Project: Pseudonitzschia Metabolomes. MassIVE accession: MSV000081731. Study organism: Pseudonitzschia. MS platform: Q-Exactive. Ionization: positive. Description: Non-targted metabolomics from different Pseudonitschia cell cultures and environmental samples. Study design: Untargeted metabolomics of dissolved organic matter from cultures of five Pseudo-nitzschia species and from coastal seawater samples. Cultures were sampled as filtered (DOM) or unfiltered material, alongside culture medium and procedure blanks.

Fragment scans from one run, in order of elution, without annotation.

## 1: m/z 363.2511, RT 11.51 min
139.001 5
149.023 100
251.124 10
303.141 10
348.054 6
363.250 69

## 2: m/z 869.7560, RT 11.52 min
75.040 1
81.070 2
261.062 1
305.245 2
309.278 2
581.529 1
587.501 24
869.753 100

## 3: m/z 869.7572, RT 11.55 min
95.086 1
261.868 1
305.246 2
309.279 1
569.407 1
587.501 18
587.581 1
695.433 1
789.800 1
869.761 100

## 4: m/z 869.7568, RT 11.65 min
83.086 1
95.086 1
305.245 2
309.277 1
569.408 2
587.502 22
590.239 1
769.827 1
825.074 1
869.752 100

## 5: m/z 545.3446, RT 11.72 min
123.042 100
139.016 18
149.059 18
217.121 13
243.172 26
313.213 37
329.208 78
371.219 16
387.252 17
413.269 23

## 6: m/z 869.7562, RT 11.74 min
80.948 1
121.101 1
288.885 1
305.244 3
309.278 3
384.154 1
386.390 1
569.405 2
587.502 22
869.752 100

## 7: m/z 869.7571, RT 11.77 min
81.070 1
133.086 1
272.756 1
295.799 1
305.245 4
309.280 1
459.678 1
587.501 20
801.688 1
869.753 100

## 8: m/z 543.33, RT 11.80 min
123.042 64
149.059 49
215.104 30
241.156 24
301.177 27
311.198 100
327.192 64
329.209 69
385.235 29
411.250 67

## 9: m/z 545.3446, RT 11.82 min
123.042 100
139.016 19
243.172 32
313.215 39
329.209 97
343.225 22
371.220 17
387.255 22
413.266 25
429.257 17

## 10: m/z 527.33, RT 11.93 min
123.042 37
285.183 39
309.218 57
311.198 100
369.240 45
385.237 43
395.259 90
411.251 94
469.290 40
509.325 42

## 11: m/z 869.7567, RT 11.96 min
81.070 1
91.929 1
305.245 2
309.277 2
374.297 1
490.201 1
569.405 2
587.502 21
749.171 1
869.751 100

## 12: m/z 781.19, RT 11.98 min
172.068 1
184.074 1
236.937 1
300.062 1
309.279 2
357.068 2
362.027 1
495.494 1
713.388 2
781.189 100

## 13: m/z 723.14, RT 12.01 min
89.060 100
193.963 87
309.277 94
311.295 91
396.324 91
418.354 94

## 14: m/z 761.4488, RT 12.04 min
195.003 2
198.975 2
230.993 2
285.243 4
325.235 15
535.433 100
551.249 10

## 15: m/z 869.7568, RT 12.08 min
305.243 4
309.279 2
507.464 1
569.401 2
585.022 1
587.500 20
705.789 1
801.698 2
857.259 1
869.752 100

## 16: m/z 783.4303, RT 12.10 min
198.964 3
270.986 9
273.180 6
288.996 3
329.028 16
555.221 53
783.428 100

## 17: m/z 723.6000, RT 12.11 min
78.901 1
89.060 2
133.007 1
163.161 1
327.792 1
336.661 1
341.706 1
493.249 1
575.412 1
723.600 100

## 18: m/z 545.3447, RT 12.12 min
123.042 100
243.173 27
303.193 16
313.213 36
327.230 13
329.209 85
343.224 18
371.219 15
387.249 19
413.265 20

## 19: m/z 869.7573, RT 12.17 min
308.886 1
309.279 2
360.029 1
376.242 1
583.561 1
587.500 16
594.343 1
769.488 2
813.641 2
869.752 100

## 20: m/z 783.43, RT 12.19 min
198.963 2
270.986 12
273.180 8
286.980 2
288.995 3
329.028 18
453.284 2
555.222 60
783.430 100

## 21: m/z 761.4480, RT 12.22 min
285.242 4
325.235 17
535.434 100
551.250 10
761.446 9

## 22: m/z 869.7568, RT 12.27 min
143.118 1
170.888 1
305.244 2
309.279 2
419.761 2
444.826 2
531.154 1
587.502 22
670.301 2
869.752 100

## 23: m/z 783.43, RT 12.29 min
198.963 2
270.986 12
273.180 7
286.980 1
288.995 3
329.027 16
453.284 2
555.221 57
783.429 100

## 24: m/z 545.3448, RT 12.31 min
123.042 100
243.172 35
313.214 36
329.209 84
343.226 14
355.222 14
371.219 18
387.247 22
413.264 18
429.262 13

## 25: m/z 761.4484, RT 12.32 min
285.241 3
325.235 15
535.434 100
551.250 11
761.440 10

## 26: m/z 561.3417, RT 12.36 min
109.026 7
123.042 100
165.089 7
229.120 8
243.171 30
259.167 19
303.192 7
329.208 83
343.224 10
371.220 18

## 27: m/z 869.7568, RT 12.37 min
91.929 3
305.245 2
309.280 2
422.071 1
497.052 2
516.880 2
587.503 23
600.061 2
801.686 2
869.752 100

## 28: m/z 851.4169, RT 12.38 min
89.060 6
91.057 6
270.986 7
273.178 3
299.062 3
309.278 6
329.028 10
355.072 5
555.221 42
783.431 100

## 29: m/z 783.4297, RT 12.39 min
182.970 1
198.964 2
270.986 10
273.180 7
286.980 1
288.996 2
329.028 15
453.282 2
555.221 54
783.430 100

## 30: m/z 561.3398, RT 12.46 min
123.042 78
139.015 8
203.104 8
243.172 24
259.166 16
285.182 7
303.192 7
329.208 100
371.218 20
429.262 8
